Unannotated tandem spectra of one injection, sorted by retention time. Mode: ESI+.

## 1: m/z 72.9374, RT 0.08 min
moz <- c(55.0548, 55.9349, 57.0578, 72.9375)
intensity <- c(52, 162, 21, 999)

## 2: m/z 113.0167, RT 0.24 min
moz <- c(72.9375, 90.9478, 108.9584)
intensity <- c(999, 418, 71)

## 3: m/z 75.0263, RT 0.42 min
moz <- c(56.9653, 57.9354, 62.9902, 75.0264)
intensity <- c(53, 57, 999, 782)

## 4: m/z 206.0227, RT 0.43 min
moz <- c(155.0116, 173.0221, 183.0066, 184.9863)
intensity <- c(41, 135, 999, 274)

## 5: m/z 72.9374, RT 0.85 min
moz <- c(55.0548, 55.9349, 57.0578, 72.9374)
intensity <- c(64, 158, 23, 999)

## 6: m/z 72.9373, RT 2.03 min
moz <- c(55.0548, 55.9349, 57.0578, 72.9374)
intensity <- c(79, 174, 33, 999)

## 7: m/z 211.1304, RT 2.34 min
moz <- c(128.9506, 136.9041, 146.9613, 147.9688, 154.9151, 170.9858, 187.9212, 188.9208, 206.9307, 211.1305)
intensity <- c(527, 60, 255, 91, 206, 55, 314, 879, 282, 999)

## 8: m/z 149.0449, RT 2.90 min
moz <- c(73.0471, 75.0263, 89.9399, 90.9035, 91.0574, 93.0367, 107.9504, 125.9610, 130.9665, 149.0449)
intensity <- c(214, 128, 202, 118, 402, 194, 201, 238, 240, 999)

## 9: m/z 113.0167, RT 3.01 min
moz <- c(72.9374, 90.9478, 108.9583)
intensity <- c(999, 398, 62)

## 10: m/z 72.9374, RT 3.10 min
moz <- c(55.0548, 55.9349, 56.0581, 57.0578, 72.9375)
intensity <- c(146, 168, 10, 54, 999)

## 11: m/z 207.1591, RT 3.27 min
moz <- c(84.9599, 102.9704, 125.9864, 143.9969, 149.0605, 184.9204, 184.9697)
intensity <- c(999, 144, 193, 297, 55, 53, 54)

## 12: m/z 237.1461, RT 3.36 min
moz <- c(69.0271, 70.0790, 133.9053, 134.9036, 153.8348, 159.9028, 186.9197, 213.9208, 214.9144, 237.1465)
intensity <- c(59, 54, 118, 341, 55, 65, 111, 120, 424, 999)

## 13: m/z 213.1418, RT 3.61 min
moz <- c(129.0479, 131.0272, 131.9299, 145.0429, 147.0219, 149.9406, 179.1000, 195.1313, 197.1106, 213.1420)
intensity <- c(265, 73, 106, 358, 36, 194, 66, 240, 118, 999)

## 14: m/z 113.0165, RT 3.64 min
moz <- c(72.9375, 90.9478, 108.9584)
intensity <- c(999, 398, 65)

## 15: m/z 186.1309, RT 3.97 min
moz <- c(61.0108, 75.0263, 79.0214, 84.9600, 88.0216, 93.0367, 95.0161, 107.0525, 163.1153, 163.9884)
intensity <- c(290, 186, 820, 279, 734, 296, 139, 193, 999, 201)

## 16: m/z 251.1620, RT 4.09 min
moz <- c(65.0587, 186.9207, 220.8427, 251.1620)
intensity <- c(59, 139, 66, 999)

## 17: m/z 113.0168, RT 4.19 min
moz <- c(72.9375, 90.9478, 108.9584)
intensity <- c(999, 399, 62)

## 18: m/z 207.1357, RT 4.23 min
moz <- c(84.9599, 102.9703, 115.9644, 125.9863, 143.9970, 149.0600, 207.1362)
intensity <- c(999, 154, 145, 194, 275, 48, 78)

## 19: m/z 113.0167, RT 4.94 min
moz <- c(72.9375, 90.9478, 108.9584)
intensity <- c(999, 374, 55)

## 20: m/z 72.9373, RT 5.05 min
moz <- c(55.0549, 55.9350, 56.0500, 72.9375)
intensity <- c(24, 150, 9, 999)

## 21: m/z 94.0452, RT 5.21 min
moz <- c(62.0243, 71.0294, 80.0346)
intensity <- c(40, 999, 220)

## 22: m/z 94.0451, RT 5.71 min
moz <- c(53.9980, 62.0243, 71.0295, 80.0346)
intensity <- c(71, 42, 999, 251)

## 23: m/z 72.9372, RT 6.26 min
moz <- c(55.0547, 55.9349, 56.0499, 72.9374)
intensity <- c(17, 158, 23, 999)

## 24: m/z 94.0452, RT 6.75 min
moz <- c(53.9980, 62.0242, 71.0294, 80.0346)
intensity <- c(64, 62, 999, 123)

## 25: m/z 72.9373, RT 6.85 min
moz <- c(55.0548, 55.9349, 56.0500, 72.9375)
intensity <- c(8, 182, 42, 999)

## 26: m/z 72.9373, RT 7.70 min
moz <- c(55.0548, 55.9349, 56.0501, 59.5216, 72.9375)
intensity <- c(16, 167, 41, 22, 999)

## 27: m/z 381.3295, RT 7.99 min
moz <- c(113.0160, 129.0480, 131.0277, 145.0430, 147.0227, 347.2894, 363.3193, 365.3004, 381.3301)
intensity <- c(14, 220, 19, 232, 15, 23, 105, 19, 999)

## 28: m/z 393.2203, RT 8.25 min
moz <- c(72.9375, 307.1352, 309.1511, 311.1663, 327.1615, 329.1775, 330.1798, 347.1885)
intensity <- c(44, 205, 301, 207, 183, 999, 94, 318)

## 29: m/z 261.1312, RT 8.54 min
moz <- c(58.0655, 72.0750, 261.1321)
intensity <- c(45, 53, 999)

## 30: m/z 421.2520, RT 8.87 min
moz <- c(63.9699, 139.1612, 146.9824, 335.1687, 337.1834, 339.1981, 355.1945, 357.2096, 375.2217)
intensity <- c(49, 59, 111, 253, 355, 509, 133, 999, 334)

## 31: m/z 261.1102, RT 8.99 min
moz <- c(58.0656, 193.0969, 261.1088)
intensity <- c(155, 160, 999)

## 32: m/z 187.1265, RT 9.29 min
moz <- c(83.0858, 88.0218, 121.9664, 122.9647, 123.9645, 145.9823, 146.9811, 163.9889, 167.1596, 187.1241)
intensity <- c(225, 871, 117, 362, 999, 92, 250, 209, 59, 509)

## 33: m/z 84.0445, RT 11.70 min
moz <- c(56.0500, 84.0445)
intensity <- c(170, 999)

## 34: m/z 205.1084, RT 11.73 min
moz <- c(72.9374, 113.9638, 131.9743, 154.9903, 163.0978, 164.0818, 205.1095)
intensity <- c(89, 999, 385, 94, 85, 54, 178)

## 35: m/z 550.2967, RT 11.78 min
moz <- c(87.9767, 90.9768, 158.9645, 226.9514, 235.9601)
intensity <- c(57, 999, 452, 265, 56)

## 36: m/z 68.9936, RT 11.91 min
moz <- c(55.9349)
intensity <- c(999)

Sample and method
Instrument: Q Exactive
This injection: run type: standard; method: C18 reversed-phase UHPLC, Q Exactive, LC-MS/MS; material: Sigma chemical standard mixture
Title: ONR - Primary - Standards
Tags: metabolomics, ONR, SEED, Standards
Accession: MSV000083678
